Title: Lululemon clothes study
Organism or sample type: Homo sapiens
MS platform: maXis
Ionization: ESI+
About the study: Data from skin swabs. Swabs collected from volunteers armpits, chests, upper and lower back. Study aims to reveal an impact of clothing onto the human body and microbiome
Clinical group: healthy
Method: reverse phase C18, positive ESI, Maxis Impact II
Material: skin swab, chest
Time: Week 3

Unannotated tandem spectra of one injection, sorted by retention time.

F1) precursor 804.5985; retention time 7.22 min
Big peaks [50-100%] | 471.2367	804.6074
Mid-size peaks [15-50%] | 89.0607	117.0923	133.0870	177.1144	195.0527	207.0266	223.0029	223.1576	225.1463	227.1258	256.2299	310.1231	326.8108	441.2716	446.8362	486.3121	537.3380	550.3415	559.2792	559.3151	614.3298	659.3727	713.3354	794.2209	801.4661	802.2161

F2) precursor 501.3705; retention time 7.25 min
Big peaks [50-100%] | 501.3767
Mid-size peaks [15-50%] | 99.0415	159.1240	317.1810
Small peaks [0-15%] | 119.0856	204.1601	214.9264	219.0125	255.2272	265.1301	285.1852	300.2402	301.1727	315.0778	337.2951	405.2305	423.3197	434.1811	436.9283	439.1540	441.3478	477.2560	480.9656	482.4084	483.2262	498.3229	498.3698	499.3771

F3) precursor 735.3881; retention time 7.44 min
Big peaks [50-100%] | 735.3949
Mid-size peaks [15-50%] | 615.4475	616.4456
Small peaks [0-15%] | 133.0764	171.1321	184.0923	234.1432	239.0856	242.2912	281.1010	307.2449	309.1643	323.1504	323.1790	337.0801	367.2818	377.8601	420.2900	448.2790	451.3665	468.2508	647.3318	657.5001	679.4596	685.4111	690.9698	709.8376	713.6630

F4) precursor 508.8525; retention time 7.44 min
Big peaks [50-100%] | 133.0864	141.1628	177.1155	210.1192	296.1212	313.2536	335.7652	384.2432	486.7447	493.3309	493.4131	500.3382	500.8440
Mid-size peaks [15-50%] | 85.0914	87.0442	89.0605	152.1018	155.1874	188.1022	211.2408	257.2457	272.7104	333.2120	348.2349	351.2068	375.1898	395.7247	494.4485

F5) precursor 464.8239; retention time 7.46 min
Big peaks [50-100%] | 85.1024	89.0581	133.0672	133.0863	166.0922	177.1102	178.1134	211.2389	239.1796	240.1569	305.2478	441.2566	456.3096	463.2779
Mid-size peaks [15-50%] | 83.0990	97.1326	127.1097	230.9271	267.1937	268.7814	300.3064	333.1864	351.1995	391.3334	399.2800	405.2794	421.2294	435.2282

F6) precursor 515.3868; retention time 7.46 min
Big peaks [50-100%] | 515.3927
Mid-size peaks [15-50%] | 435.3807
Small peaks [0-15%] | 151.0597	155.1824	169.0905	171.0331	177.1075	221.1342	247.8842	285.0075	301.1698	302.7894	303.2886	305.2443	335.2689	362.1094	366.1032	373.2519	389.2325	395.1206	453.2383	455.2630	481.3946	485.3264	489.1288	512.3492	513.2557	513.3584

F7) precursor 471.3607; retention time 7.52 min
Big peaks [50-100%] | 471.3622
Small peaks [0-15%] | 95.0844	127.1521	134.0749	158.9657	177.0911	197.0858	217.1127	233.0923	245.0728	267.1572	305.0139	311.2643	312.2454	315.0351	329.2061	375.9413	391.3359	392.3376	392.3968	409.1040	415.3307	435.3310	436.3454	451.7418	469.5603

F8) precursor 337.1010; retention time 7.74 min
Big peaks [50-100%] | 337.1050
Mid-size peaks [15-50%] | 127.1137	281.8982
Small peaks [0-15%] | 173.1589	193.1909

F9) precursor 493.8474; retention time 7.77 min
Big peaks [50-100%] | 89.0615	155.1771	173.0859	178.9858	188.1017	240.1132	297.2352	313.3105	314.3136	351.7472	485.3303
Mid-size peaks [15-50%] | 99.1188	111.1174	113.1313	117.0908	141.1648	153.1643	177.1105	221.1347	223.1342	251.0448	335.1114	344.2578	397.3356	419.2257	482.8365	483.3968	485.8292

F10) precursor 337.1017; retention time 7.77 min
Big peaks [50-100%] | 337.1034
Mid-size peaks [15-50%] | 295.1856	321.3120
Small peaks [0-15%] | 230.0649	284.1670

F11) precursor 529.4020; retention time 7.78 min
Big peaks [50-100%] | 529.4050
Mid-size peaks [15-50%] | 142.9378	159.0134	313.2739	325.1143	449.3621	458.5312
Small peaks [0-15%] | 112.0705	227.2433	233.8166	239.1544	293.1295	385.2031	436.3872	447.2706	448.1766	471.2709	488.0536	509.3773	509.4313	526.4173	527.3087

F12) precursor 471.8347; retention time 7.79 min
Big peaks [50-100%] | 85.1046	111.1093	155.1823	175.0963	188.1075	195.1257	221.1400	225.7870	249.1902	299.6751	313.3133	331.1791	344.2564	357.3689	377.2291	391.3333	412.7665	427.3083	435.2489	435.7517	437.2329	439.3509	441.3150	460.2812	463.3189	463.8283	464.3270
Mid-size peaks [15-50%] | 237.1327

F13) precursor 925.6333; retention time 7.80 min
Big peaks [50-100%] | 922.0051	925.6450
Mid-size peaks [15-50%] | 157.1309	189.1468	200.0102	206.9528	215.9937	226.0355	229.9022	236.9671	238.9640	248.9199	321.9484	347.9857	427.2960	427.3783	453.9465	484.2344	552.3308	566.9398	607.2741	789.9946	844.1488	921.6094	921.7041	922.7040	923.0142	923.6664

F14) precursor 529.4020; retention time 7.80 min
Big peaks [50-100%] | 168.1130	199.0903	209.0149	210.9657	217.1895	239.1456	292.8709	326.1895	367.1861	426.3291	433.3066	435.3818	482.8112	527.3875
Mid-size peaks [15-50%] | 321.2341	331.0994	345.0496	349.0564	431.4059	448.6540	527.1679	527.2365

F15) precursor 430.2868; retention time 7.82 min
Big peaks [50-100%] | 133.0877	177.1550	197.1308	223.1344	410.4349	427.7897	430.2880
Mid-size peaks [15-50%] | 89.0584	179.1379	283.1711	303.1737	327.1970	378.2195

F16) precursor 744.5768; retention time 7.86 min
Big peaks [50-100%] | 744.5847
Mid-size peaks [15-50%] | 99.1193	127.1460	133.0857	177.1100	178.1192
Small peaks [0-15%] | 113.1319	159.1448	175.1259	184.0685	185.0939	185.1318	205.0527	221.1496	225.2551	269.2852	314.3127	357.3283	413.7759	467.7133	471.3209	545.1530	586.8487	684.5475	685.7570	728.5604	741.4401	742.9973

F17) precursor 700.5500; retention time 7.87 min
Big peaks [50-100%] | 98.1048	117.0845	133.0832	175.0969	177.1121	181.0950	183.0324	184.0724	313.3095	314.3197	323.2621	385.7720	439.2772	459.2160	641.1968	683.5457
Mid-size peaks [15-50%] | 131.0582	225.2524	383.3429	386.9973	397.1590	433.1836	459.2800	463.3264	491.3304	638.4464	663.9875	671.9550

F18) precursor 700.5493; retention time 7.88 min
Big peaks [50-100%] | 700.5570
Mid-size peaks [15-50%] | 89.0508	133.0838	184.0733	189.0866	201.0678	459.2720	603.4185
Small peaks [0-15%] | 112.1192	117.0909	134.0905	177.1499	179.1141	191.0111	203.1260	215.0844	219.1397	233.1719	309.1361	317.0326	380.7494	403.3252	428.3753	496.8401	539.1511	665.4899	677.4465	698.7755

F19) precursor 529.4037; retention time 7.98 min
Big peaks [50-100%] | 529.4068
Mid-size peaks [15-50%] | 348.2865	449.3874
Small peaks [0-15%] | 181.0756	223.0959	242.2817	293.0242	299.2580	343.3020	346.3195	347.2207	415.3112	423.1810	449.3163	496.3960	510.4574	523.0515	526.3953	527.1312	527.3980	527.5153

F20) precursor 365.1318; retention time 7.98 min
Big peaks [50-100%] | 365.1349
Mid-size peaks [15-50%] | 90.9762	128.0566	158.9635	174.0753	175.1358	227.1776	298.8447
Small peaks [0-15%] | 213.1639	247.0914	320.8736

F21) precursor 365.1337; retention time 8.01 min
Big peaks [50-100%] | 365.1345
Mid-size peaks [15-50%] | 158.1356	175.1406	204.1741	215.1626	261.2496	319.1841
Small peaks [0-15%] | 329.1698	349.2489	363.3181

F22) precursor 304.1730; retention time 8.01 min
Big peaks [50-100%] | 113.0585
Mid-size peaks [15-50%] | 113.0401	113.1100	114.0651	243.8832	244.3001	261.8874	279.8759	280.9030	281.9019
Small peaks [0-15%] | 113.0211	280.2058	298.9025

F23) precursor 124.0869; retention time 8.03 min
Big peaks [50-100%] | 124.0861
Mid-size peaks [15-50%] | 124.0363

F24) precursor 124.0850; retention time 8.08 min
Big peaks [50-100%] | 124.0856
Mid-size peaks [15-50%] | 123.0915	124.0389

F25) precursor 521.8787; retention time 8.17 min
Big peaks [50-100%] | 81.0279	115.1149	173.1568	174.1559	443.1028
Mid-size peaks [15-50%] | 101.0955	117.1099	158.1309	191.1568	213.0562	214.1564	231.1962	255.1542	270.3140	272.1939	283.1544	289.2422	296.3333	298.3490	301.2144	387.2701	412.3213	429.2902	503.3506	510.8982	513.3770	520.3311	521.8813

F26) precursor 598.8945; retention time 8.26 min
Big peaks [50-100%] | 598.8978
Mid-size peaks [15-50%] | 85.1022	97.0990	98.1043	133.0871	175.1235	177.1089	203.0916	205.1629	209.0318	232.1266	246.0309	289.1640	311.1064	311.2680	363.1477	386.6546	400.2587	452.2755	461.7650	463.2512	469.3448	505.3895	507.2805	525.2803	587.4178	595.8582	595.9214

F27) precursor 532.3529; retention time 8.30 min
Big peaks [50-100%] | 532.3564
Mid-size peaks [15-50%] | 89.0600	133.0839	377.2063	521.3606	530.3708
Small peaks [0-15%] | 85.1093	115.1073	117.0922	125.1387	175.1455	177.1136	179.1212	183.2281	210.1159	253.2783	254.1362	276.1563	284.1694	289.1641	298.3271	299.1670	305.1627	403.3751	408.9982	506.3553	521.8604	525.2798

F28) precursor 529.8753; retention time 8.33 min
Big peaks [50-100%] | 83.0769	88.0463	101.0973	115.1140	117.0910	133.0879	188.1069	217.1037	230.1251	233.0922	233.1817	254.1431	259.1744	350.2545	481.2489	521.3799	521.8621	522.3809	526.5128
Mid-size peaks [15-50%] | 115.0712	177.1016	247.0908	333.1853	384.2419	385.3787	422.2422	465.2631	503.2959

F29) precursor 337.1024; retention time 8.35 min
Big peaks [50-100%] | 337.1043
Small peaks [0-15%] | 87.0440	167.1098	279.3068	313.1788	315.1803	319.2841	332.2086	335.1833

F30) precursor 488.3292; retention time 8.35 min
Big peaks [50-100%] | 488.3336
Mid-size peaks [15-50%] | 85.1004	117.0904	133.0876	134.0934	169.1938	173.0807	177.1098	183.9703	233.1198	239.1237	333.1857	341.3376	351.1948	351.6950	365.7216	366.1368	437.2489	473.2531	475.2785	477.8411	481.2639	482.2613	485.5009
Small peaks [0-15%] | 89.0602

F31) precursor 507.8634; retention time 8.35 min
Big peaks [50-100%] | 177.1125	386.2749	392.9337	417.7371	499.3681	507.8684
Mid-size peaks [15-50%] | 133.0876	243.1097	315.1767	426.7438	467.6767	480.2583	500.3699	504.3604	505.2239	505.3985

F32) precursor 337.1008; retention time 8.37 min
Big peaks [50-100%] | 337.1048
Mid-size peaks [15-50%] | 195.1727
Small peaks [0-15%] | 100.0728	167.1484	190.9062	222.2278	233.9993	251.1300	289.8179	303.2845	319.1844	321.3192	334.0841	335.1734	335.2937

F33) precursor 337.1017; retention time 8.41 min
Big peaks [50-100%] | 337.1024
Mid-size peaks [15-50%] | 168.8625	321.3100	335.1700
Small peaks [0-15%] | 109.1136	179.1752	242.9019	297.3488	319.3022

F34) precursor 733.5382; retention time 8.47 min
Big peaks [50-100%] | 733.5416
Small peaks [0-15%] | 83.0842	141.1599	159.1012	175.1286	214.1181	242.2872	252.1975	263.2394	271.1888	291.1991	309.2227	323.9767	369.9377	371.2834	385.3669	544.9033	555.3802	563.3826	668.1157	681.4641	689.5127	695.4870	696.7533	702.0410	713.6869	730.5866	731.4484

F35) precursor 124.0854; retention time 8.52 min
Big peaks [50-100%] | 124.0868
Small peaks [0-15%] | 123.1028	123.9616

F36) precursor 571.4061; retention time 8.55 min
Big peaks [50-100%] | 115.1124	117.0905	173.1524	231.1946
Mid-size peaks [15-50%] | 81.0342	118.0943	119.0860	174.1575	175.1342	177.1501	185.1369	203.1603	214.1511	233.1752	234.1777	249.1433	249.2047	251.1865	256.2375	289.2382	291.2185	291.6933	292.2173	349.2690	357.7686	414.2816	480.3993	535.4772

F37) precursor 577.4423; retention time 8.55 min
Big peaks [50-100%] | 115.1125	173.1521
Mid-size peaks [15-50%] | 97.0640	101.0917	116.1132	116.1316	117.0950	121.1003	171.0567	173.1939	191.1655	214.1444	231.1966	243.1740	244.1859	267.1516	272.1945	282.3111	359.2656	371.2484	422.3463	423.3291	445.3283	505.3529	505.4537	568.9311	569.4326	575.8710

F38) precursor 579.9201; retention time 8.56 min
Big peaks [50-100%] | 115.1117	173.1528	233.1722
Mid-size peaks [15-50%] | 76.0777	82.0385	83.0372	116.0778	117.0915	159.1242	175.1322	191.1597	211.0525	214.1595	215.1573	231.1949	247.1853	249.2064	252.1855	257.2454	265.1045	291.2162	313.2321	337.1039	405.7484	471.3322	571.4031	577.4955	579.9254

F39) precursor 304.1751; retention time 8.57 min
Big peaks [50-100%] | 113.0606
Mid-size peaks [15-50%] | 158.9484	162.9045	210.8818	218.8950	220.8676	228.8887	232.8557	233.8961	244.8800	246.8786	254.1088	261.8912	268.2787	281.8993	287.1766	289.1576	304.1769

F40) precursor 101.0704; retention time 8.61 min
Big peaks [50-100%] | 101.0715
Mid-size peaks [15-50%] | 101.0895

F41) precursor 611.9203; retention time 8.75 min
Big peaks [50-100%] | 611.9216
Mid-size peaks [15-50%] | 115.1102
Small peaks [0-15%] | 101.0992	102.1009	103.0711	117.0919	123.1155	173.1354	173.1542	174.1563	180.9170	231.1230	261.1304	272.1472	307.2506	308.2498	308.2987	429.2852	433.2845	472.3690	480.2313	505.3171	530.4079	531.3904	531.4225	597.4577	609.4500	609.9396

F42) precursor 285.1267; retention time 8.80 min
Big peaks [50-100%] | 113.0598	243.0876	250.1680
Mid-size peaks [15-50%] | 85.1039	97.0635	204.8633	230.8567	233.9046	240.2364	262.8938	283.1269	283.1705

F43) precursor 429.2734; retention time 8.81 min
Big peaks [50-100%] | 429.2792
Mid-size peaks [15-50%] | 134.0771	139.1441	218.9946	331.3158	389.6989	427.2984	427.3542
Small peaks [0-15%] | 97.0989	202.1615	317.1345	387.2323	409.2649	411.2858

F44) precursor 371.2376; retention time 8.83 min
Big peaks [50-100%] | 371.2405
Mid-size peaks [15-50%] | 97.0205	123.0847	196.0222	227.1743	268.2640	329.1863	369.2873
Small peaks [0-15%] | 163.0568	177.0489	369.1763	369.2299	369.3715

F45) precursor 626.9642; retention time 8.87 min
Big peaks [50-100%] | 115.1125	117.0900	173.1531	174.1562	175.1325	233.1733
Mid-size peaks [15-50%] | 101.0950	116.1149	135.1079	175.1169	185.1344	231.1970	291.2147	329.2248	348.1972	349.2571	369.2647	371.2419	380.2907	405.3221	407.3263	428.3626	430.2993	487.3235	563.3745	599.9542	619.4439	625.3135

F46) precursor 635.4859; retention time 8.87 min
Big peaks [50-100%] | 115.1109	173.1541
Mid-size peaks [15-50%] | 81.0294	87.0496	117.0908	118.0925	173.1867	174.1593	175.1342	231.1971	233.1745	249.2206	251.1966	255.1555	280.2632	289.2391	298.7379	301.2198	311.2154	313.1944	359.7596	365.2907	367.1515	367.2754	429.2737	628.7244	630.4333
Small peaks [0-15%] | 191.1651

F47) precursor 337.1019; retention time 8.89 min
Big peaks [50-100%] | 337.1053
Small peaks [0-15%] | 109.0908	231.7570	263.1336	289.2119	334.9955	335.2288

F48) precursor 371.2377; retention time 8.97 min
Big peaks [50-100%] | 371.2412
Mid-size peaks [15-50%] | 107.0886	163.0748
Small peaks [0-15%] | 168.9660	187.0708	204.1033	268.2649	352.2034	353.7262	368.1251

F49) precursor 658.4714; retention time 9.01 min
Big peaks [50-100%] | 115.1118	117.0913	173.1514
Mid-size peaks [15-50%] | 97.0887	99.1005	101.0942	115.0760	161.1165	175.1290	231.1945	232.1983	233.1735	243.1690	249.2137	261.2004	269.7141	270.2049	291.2137	301.2230	307.2182	313.2032	349.2477	431.2791	485.3434	495.2666	496.2954	554.4447	603.3961

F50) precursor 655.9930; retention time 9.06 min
Big peaks [50-100%] | 115.1116	117.0891	173.1553	231.1978
Mid-size peaks [15-50%] | 101.0985	115.0779	117.1228	159.1342	173.1228	174.1620	175.1320	175.1542	233.1728	249.2076	291.2167	299.2544	311.2122	329.1958	349.2575	365.2955	367.2698	369.2574	427.3268	447.3000	485.3522	503.3417	610.4039	653.5367

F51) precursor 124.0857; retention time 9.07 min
Big peaks [50-100%] | 124.0866
Small peaks [0-15%] | 123.0929	124.0478
